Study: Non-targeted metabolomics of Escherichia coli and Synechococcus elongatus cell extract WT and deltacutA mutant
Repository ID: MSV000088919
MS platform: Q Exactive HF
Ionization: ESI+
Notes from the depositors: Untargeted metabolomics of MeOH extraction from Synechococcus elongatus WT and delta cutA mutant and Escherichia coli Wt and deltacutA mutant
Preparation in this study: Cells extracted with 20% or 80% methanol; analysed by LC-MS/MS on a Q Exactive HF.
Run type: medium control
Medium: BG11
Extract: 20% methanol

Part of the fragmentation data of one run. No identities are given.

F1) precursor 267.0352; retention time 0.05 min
267.035 23
265.019 25
252.983 24
251.005 8
248.987 4
231.000 4
229.001 38
227.022 10
225.043 7
211.027 5
91.058 78
73.047 100

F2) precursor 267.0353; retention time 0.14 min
267.035 23
265.019 28
252.983 26
251.004 9
248.987 5
247.011 4
229.001 39
227.022 14
225.042 7
211.027 5
114.074 5
91.058 84
73.047 100

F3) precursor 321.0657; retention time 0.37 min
246.981 4
229.018 100
221.926 9
211.007 22
199.008 40
180.997 8
172.993 8
168.998 5
154.982 21

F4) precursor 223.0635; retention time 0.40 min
223.066 22
209.011 19
207.033 13
172.028 6
167.023 18
149.012 100
131.002 46
112.991 7
100.991 9
98.976 5
91.058 8
73.047 10
56.965 17

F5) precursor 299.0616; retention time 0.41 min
299.061 100
285.027 9
283.031 17
281.052 10
267.000 9
224.978 6

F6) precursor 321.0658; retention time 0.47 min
229.018 100
228.970 5
221.928 6
211.008 21
199.008 46
180.998 9
172.993 9
168.997 5
154.981 22
142.982 4

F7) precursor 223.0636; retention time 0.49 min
223.067 24
209.012 25
207.032 21
172.029 6
167.022 18
149.012 100
131.002 40
112.991 5
91.058 15
75.044 4
73.047 13
56.965 21

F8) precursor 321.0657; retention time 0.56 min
229.019 100
219.227 9
219.201 7
211.008 19
199.008 58
180.998 14
172.992 9
168.998 5
154.982 23
142.982 6

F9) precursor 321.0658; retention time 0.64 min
246.980 5
229.018 100
211.008 22
199.008 47
180.998 10
172.993 6
168.997 7
154.982 25

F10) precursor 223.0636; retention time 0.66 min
223.065 33
209.012 21
207.033 16
172.029 5
167.023 21
149.012 100
131.002 48
112.991 5
98.976 6
91.058 14
73.047 15
56.965 18

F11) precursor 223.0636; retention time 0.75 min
223.066 28
209.012 17
207.033 10
172.028 8
167.022 20
149.012 100
144.068 5
131.002 43
100.991 9
91.058 11
73.047 12
56.965 19

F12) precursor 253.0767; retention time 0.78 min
207.071 14
197.117 4
161.030 100
151.045 6
133.035 24

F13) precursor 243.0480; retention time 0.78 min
224.153 4
210.991 33
207.071 100
177.061 6
171.051 5
169.011 54
168.980 26
159.050 19
152.985 11
151.045 10
151.001 77
136.954 5
133.035 43
103.024 5

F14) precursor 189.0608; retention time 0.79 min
189.061 100
177.061 5
171.050 4
159.050 15
151.045 19
133.035 61
121.035 3
115.024 9
103.024 7
85.014 3

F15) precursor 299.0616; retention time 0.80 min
299.062 100
285.031 7
283.029 21
281.052 11
279.007 4
265.020 4
219.210 14
139.032 4
62.934 3

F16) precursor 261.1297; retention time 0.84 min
261.130 100
250.974 10
243.118 6
232.964 13
225.109 5
220.961 11
205.103 23
202.952 12
187.093 17
176.936 6
162.031 7
159.097 8
158.927 10
141.087 8

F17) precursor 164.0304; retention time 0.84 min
164.031 96
154.046 38
153.043 13
151.977 13
136.035 100
135.032 39
134.036 12
133.977 8
133.966 8
132.959 8
115.967 13
106.025 13
105.022 14
71.941 8

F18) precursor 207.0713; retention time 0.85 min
207.071 72
189.061 8
177.061 18
171.050 8
159.050 48
156.051 5
151.045 26
133.035 100
129.040 4
121.035 4
115.024 10
103.024 15
85.014 6

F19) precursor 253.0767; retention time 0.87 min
225.001 7
217.877 9
207.071 13
185.009 7
161.029 100
151.045 5
133.035 21

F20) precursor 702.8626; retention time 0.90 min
362.925 6
226.951 100
158.964 64
90.977 78

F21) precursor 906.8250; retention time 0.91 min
430.913 9
362.926 22
294.939 5
226.951 100
158.964 50
90.977 46

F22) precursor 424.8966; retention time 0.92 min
288.922 11
220.934 47
90.977 100

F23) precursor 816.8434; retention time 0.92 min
408.918 5
340.931 9
272.944 47
226.951 78
226.926 4
204.957 15
158.964 48
90.977 100

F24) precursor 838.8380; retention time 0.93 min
430.911 5
362.925 19
294.939 6
243.941 6
226.951 100
220.879 4
158.964 45
107.967 11
90.977 46

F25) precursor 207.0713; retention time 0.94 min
207.071 71
189.061 9
177.061 19
171.050 8
159.050 48
156.051 5
151.045 25
133.035 100
129.040 4
121.034 4
115.024 9
103.024 14
85.014 5
80.948 27

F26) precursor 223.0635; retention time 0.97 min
223.063 33
209.012 19
207.033 7
167.022 12
164.920 10
159.063 100
149.012 66
144.068 7
134.027 7
131.002 29
104.971 14
91.058 12
73.047 9
56.965 12

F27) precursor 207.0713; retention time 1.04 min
207.071 72
189.061 8
177.060 18
171.050 7
159.050 45
156.051 8
151.045 31
141.040 4
133.035 100
129.040 4
121.035 5
115.024 8
103.024 14
85.014 7

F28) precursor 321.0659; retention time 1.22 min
269.995 8
246.979 100
246.951 5
229.018 52
228.969 74
211.008 12
199.008 26
180.998 6
172.992 6
167.022 5
164.985 8
154.982 14
149.012 48
131.002 27

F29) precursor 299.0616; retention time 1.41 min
299.061 100
285.027 15
283.030 22
281.050 12
224.178 9
150.950 5
94.937 7

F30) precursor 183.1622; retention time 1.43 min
164.984 37
155.975 5
152.940 20
146.974 8
138.924 11
134.929 12
126.924 9
120.914 14
108.914 11
106.957 5
105.033 5
90.904 12
74.097 100
57.070 6

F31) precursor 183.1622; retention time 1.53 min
164.984 46
164.941 7
155.975 8
152.940 24
146.974 13
138.924 15
134.930 11
126.924 6
120.914 18
108.914 15
102.948 7
90.904 19
74.097 100
57.070 11

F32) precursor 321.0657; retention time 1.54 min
269.996 8
246.979 100
229.018 100
228.969 68
211.008 24
199.008 40
180.997 10
172.993 6
168.997 5
167.023 7
154.982 26
149.012 45
142.982 4
131.001 38

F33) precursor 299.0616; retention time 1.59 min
299.061 100
285.028 10
283.030 15
281.050 10
253.194 4
220.125 14
144.857 5
73.047 6

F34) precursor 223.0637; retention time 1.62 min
223.066 35
209.013 26
207.033 14
167.023 15
149.012 100
144.068 6
131.002 37
111.010 5
100.991 7
91.058 16
75.051 4
73.047 20
56.965 16

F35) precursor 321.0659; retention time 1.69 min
269.996 6
246.979 64
229.019 100
228.969 47
211.009 22
199.008 50
180.998 7
172.992 8
168.998 7
167.023 5
154.982 23
149.012 33
131.002 24
74.097 5

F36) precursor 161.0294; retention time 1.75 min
161.030 65
156.050 5
154.907 4
151.045 43
133.065 21
133.035 100
131.019 5
123.981 9
121.035 8
115.024 6
105.070 5
103.024 21
85.014 10

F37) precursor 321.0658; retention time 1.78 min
303.335 5
246.979 48
229.018 100
228.968 36
217.991 17
211.008 20
199.008 44
180.997 10
172.992 6
167.022 6
154.981 26
149.012 25
131.002 20
74.097 7

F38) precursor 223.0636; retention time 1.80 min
223.066 44
209.011 30
207.034 16
184.049 5
167.022 16
149.012 100
148.137 5
148.125 6
131.002 50
120.081 14
100.992 7
91.058 17
73.047 13
56.965 22

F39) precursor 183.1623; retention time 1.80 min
164.985 49
152.940 21
146.974 12
138.924 14
134.930 11
126.924 13
120.914 16
108.914 15
102.949 4
90.904 15
74.097 100
57.070 10
57.034 4

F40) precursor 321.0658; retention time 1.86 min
246.980 53
229.045 5
229.019 100
228.968 36
219.221 10
211.008 20
199.008 44
180.997 10
172.992 9
154.982 23
149.012 32
142.981 5
131.002 13
74.097 5

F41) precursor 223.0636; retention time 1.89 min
223.066 37
209.011 25
207.033 21
172.028 5
167.023 21
149.012 100
131.002 43
112.991 6
100.992 8
93.055 6
91.058 19
73.047 14
71.105 5
56.965 15

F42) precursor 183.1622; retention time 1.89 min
164.984 40
164.941 6
155.974 5
152.940 17
146.974 15
138.924 12
134.930 8
126.924 5
120.914 22
116.964 4
108.914 15
90.904 16
74.097 100
57.071 8

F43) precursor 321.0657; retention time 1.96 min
246.979 51
229.019 100
228.969 38
221.926 5
211.008 27
199.008 47
180.998 13
172.992 9
167.022 6
154.982 23
149.013 28
142.981 6
131.002 16
74.097 6

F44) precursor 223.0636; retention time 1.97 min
223.065 38
209.012 23
208.063 5
207.033 18
167.023 24
149.012 100
144.068 5
131.002 50
112.991 6
100.991 7
98.976 5
91.058 16
73.047 11
56.965 20

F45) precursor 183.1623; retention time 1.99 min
177.956 7
164.984 38
155.975 6
152.940 14
146.974 11
138.925 12
134.929 10
126.924 10
120.914 23
108.914 14
95.086 4
90.904 11
74.097 100
57.071 9

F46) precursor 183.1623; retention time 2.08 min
164.984 51
164.939 6
155.975 6
152.939 21
146.974 11
138.924 15
134.929 10
126.925 10
120.914 22
108.914 17
90.904 19
74.097 100
72.082 6
57.071 10

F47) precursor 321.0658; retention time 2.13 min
303.329 7
246.979 30
229.045 4
229.018 100
228.970 24
211.008 21
199.008 42
180.997 9
172.991 6
168.997 6
154.982 22
149.012 18
142.982 5
131.002 12

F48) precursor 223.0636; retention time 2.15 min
223.066 38
217.976 16
209.012 28
207.033 17
167.023 21
149.012 100
144.069 5
131.001 40
112.991 5
100.991 6
91.058 14
73.047 15
56.966 21

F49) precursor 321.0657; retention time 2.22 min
246.980 28
229.019 100
228.969 25
211.008 20
199.008 41
180.998 7
172.992 7
168.997 6
154.982 22
149.012 16
131.001 8

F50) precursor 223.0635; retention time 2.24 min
223.065 39
217.978 18
209.011 20
207.033 15
172.027 8
167.022 19
149.012 100
144.069 7
131.002 43
112.991 4
93.055 5
91.058 11
73.047 14
56.965 17

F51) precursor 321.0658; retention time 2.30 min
246.979 26
229.044 4
229.019 100
228.970 19
219.228 5
219.203 5
211.008 17
199.008 46
180.997 7
172.992 7
168.997 4
154.982 23
149.012 14
131.001 9

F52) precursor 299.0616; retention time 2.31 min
299.061 100
285.027 14
283.028 18
281.052 8
196.086 6
73.047 8

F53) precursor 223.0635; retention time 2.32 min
223.066 38
209.012 18
207.033 13
172.029 4
167.022 17
149.012 100
131.001 42
112.992 4
98.976 7
93.054 7
91.057 11
73.047 11
56.965 15

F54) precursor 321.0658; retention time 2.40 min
246.979 27
229.018 100
228.969 20
211.008 25
199.008 46
180.997 13
172.992 8
168.997 7
154.982 23
149.012 13
142.981 5
131.002 8

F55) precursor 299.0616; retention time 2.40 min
299.061 100
285.027 14
283.031 16
281.051 9
223.989 7
161.148 5
156.975 5
56.938 5

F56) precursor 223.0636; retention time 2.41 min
223.065 43
209.011 32
207.033 14
172.027 5
167.022 20
149.012 100
131.002 53
100.991 5
93.054 7
91.058 8
75.093 5
73.047 14
57.041 4
56.965 18

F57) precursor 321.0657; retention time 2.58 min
246.979 18
229.019 100
228.969 13
211.008 23
199.008 51
180.997 7
172.993 5
168.998 5
154.982 22
149.012 12
142.982 6
131.002 7

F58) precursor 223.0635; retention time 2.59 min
223.065 41
209.012 19
207.033 16
167.022 21
149.012 100
131.002 50
112.991 5
91.058 15
73.047 15
57.070 5
56.966 20

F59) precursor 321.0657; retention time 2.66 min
246.979 23
229.019 100
228.971 12
220.209 7
211.008 25
199.008 42
180.997 10
172.993 6
168.997 4
154.982 24
149.012 7
142.981 5
131.001 7

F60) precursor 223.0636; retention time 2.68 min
223.066 40
217.988 21
209.012 20
207.033 14
172.028 8
167.023 21
149.012 100
144.068 5
131.002 44
112.991 6
91.058 14
73.047 18
56.965 16

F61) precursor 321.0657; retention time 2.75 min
246.980 18
229.018 100
228.968 12
219.205 10
211.008 24
199.008 46
180.997 8
172.992 10
168.997 5
154.982 24
149.012 8
142.982 5
131.002 7

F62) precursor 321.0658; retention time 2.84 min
246.979 15
229.019 100
228.969 11
219.205 10
211.008 19
199.008 44
180.997 10
172.993 8
168.997 5
154.982 25
149.012 8
142.981 7
131.001 6

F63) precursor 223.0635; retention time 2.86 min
223.065 33
209.012 25
207.032 11
167.022 20
149.012 100
144.068 6
131.002 44
112.990 4
100.991 5
98.976 6
93.054 6
91.058 15
73.047 15
56.965 19

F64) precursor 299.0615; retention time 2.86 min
299.062 100
285.029 10
283.029 17
281.051 10
278.701 4
266.998 5
217.986 19
179.972 4
111.922 3
91.057 4
88.985 4
79.007 3
73.047 6
58.963 4

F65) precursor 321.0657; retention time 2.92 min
246.980 19
229.018 100
228.969 12
211.008 20
199.008 46
180.997 10
172.993 7
168.997 5
154.982 23
149.013 6
142.982 5

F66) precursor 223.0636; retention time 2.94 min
223.066 32
209.012 16
207.033 11
172.029 7
167.023 15
164.987 4
149.012 100
131.002 42
112.991 7
91.058 16
73.047 12
72.045 4
56.965 20
51.052 5

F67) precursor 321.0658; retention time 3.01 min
246.980 18
229.018 100
228.969 10
219.211 12
211.008 19
199.008 43
180.998 9
172.992 8
168.997 5
154.982 23
149.012 7
142.981 5
131.002 5

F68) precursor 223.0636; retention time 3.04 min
223.065 36
209.011 21
207.032 10
172.027 6
167.023 23
166.989 4
149.012 100
131.002 44
110.842 5
91.058 13
75.045 5
73.047 13
56.965 21

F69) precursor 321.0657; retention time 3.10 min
247.025 4
246.979 17
229.019 100
228.970 9
211.007 22
199.008 48
180.998 13
172.993 10
168.998 5
154.981 22
149.012 8
142.982 5

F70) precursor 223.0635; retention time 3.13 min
223.066 26
209.012 19
207.033 14
207.013 4
172.028 6
167.023 16
149.012 100
144.068 6
131.001 42
100.991 9
93.055 6
91.058 14
73.047 13
56.965 14

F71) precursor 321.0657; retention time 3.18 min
246.979 10
229.018 100
228.970 11
219.850 4
211.008 20
199.008 52
180.997 13
172.993 7
168.998 4
154.982 24
149.012 6
142.982 5
131.003 4

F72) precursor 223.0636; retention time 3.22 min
223.067 29
209.011 25
207.033 12
172.027 7
167.022 18
149.012 100
144.069 7
131.001 45
121.101 4
112.991 6
100.991 7
91.058 16
73.047 11
56.965 14

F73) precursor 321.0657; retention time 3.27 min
246.979 16
229.018 100
228.969 8
211.009 21
199.008 47
180.998 10
172.993 6
168.997 6
154.982 20
149.012 4
142.981 4
131.002 6

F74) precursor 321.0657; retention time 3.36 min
246.979 11
229.018 100
228.970 9
211.007 20
199.008 42
180.997 10
172.993 7
168.998 7
154.982 25
149.012 4
142.981 4

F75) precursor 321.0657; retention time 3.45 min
246.980 10
229.045 4
229.019 100
228.970 6
211.008 24
199.008 44
180.997 9
172.993 9
154.982 24
149.012 5
142.982 6
131.002 5

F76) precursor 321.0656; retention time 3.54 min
246.979 9
229.019 100
228.970 5
219.214 11
211.008 18
199.008 43
180.997 7
172.992 6
154.982 24

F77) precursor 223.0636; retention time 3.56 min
223.067 24
209.013 20
207.033 16
172.028 7
167.022 21
149.012 100
144.069 5
131.002 49
100.991 8
91.057 14
73.047 14
56.965 22

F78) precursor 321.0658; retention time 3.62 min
246.979 14
229.019 100
228.970 6
222.230 9
211.008 18
199.008 52
180.997 11
172.992 10
168.998 8
154.982 24
149.013 4
131.002 6

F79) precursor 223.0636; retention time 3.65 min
223.066 29
209.011 15
207.033 12
172.028 9
167.023 20
149.012 100
131.002 47
112.991 8
100.991 7
91.058 12
73.047 10
56.965 19

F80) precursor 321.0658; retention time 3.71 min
246.979 10
229.018 100
228.969 7
211.008 25
199.008 51
180.997 9
172.992 8
168.997 6
154.982 22
149.012 5
142.981 5
131.001 5

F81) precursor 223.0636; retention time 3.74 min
223.067 30
209.011 16
207.033 12
172.029 7
167.022 29
149.012 100
144.069 6
131.002 46
112.992 6
93.055 5
91.058 14
73.047 12
56.965 18

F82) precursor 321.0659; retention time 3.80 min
303.323 5
246.980 13
229.018 100
228.969 7
217.982 17
211.008 22
199.008 47
180.998 12
172.993 9
154.982 27
142.982 6

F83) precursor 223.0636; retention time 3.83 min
223.067 25
209.011 16
207.033 9
172.028 7
167.023 17
149.012 100
144.068 5
131.002 43
112.991 5
100.991 8
91.058 10
73.065 4
73.047 12
56.965 18

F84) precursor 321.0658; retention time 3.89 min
303.328 5
246.979 13
229.018 100
228.970 5
217.997 17
211.008 18
199.008 44
180.998 13
172.993 6
168.997 6
154.981 27
149.013 5
142.982 6
131.002 4

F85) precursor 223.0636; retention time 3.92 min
223.067 28
209.012 19
207.033 10
167.022 17
163.043 5
149.012 100
131.002 44
112.992 8
100.991 5
100.966 5
91.058 15
73.047 10
64.934 5
56.965 25

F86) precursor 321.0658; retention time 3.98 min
246.980 9
229.018 100
228.967 8
219.227 8
219.205 11
211.008 18
199.008 50
180.997 12
172.993 6
154.982 30
89.088 5

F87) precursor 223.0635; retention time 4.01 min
223.066 26
209.013 20
207.032 9
172.028 5
167.022 22
149.012 100
144.069 5
131.001 46
112.991 5
100.991 6
96.860 4
91.058 10
73.047 9
56.965 20

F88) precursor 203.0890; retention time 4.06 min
171.055 100

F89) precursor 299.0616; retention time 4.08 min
299.061 100
285.028 6
283.030 22
216.813 5
187.928 6
183.906 5

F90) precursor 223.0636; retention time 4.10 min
223.065 32
209.012 19
207.034 12
167.023 21
149.012 100
131.002 48
112.991 6
98.976 6
91.057 8
73.047 10
56.965 17

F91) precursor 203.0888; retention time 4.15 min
171.055 100
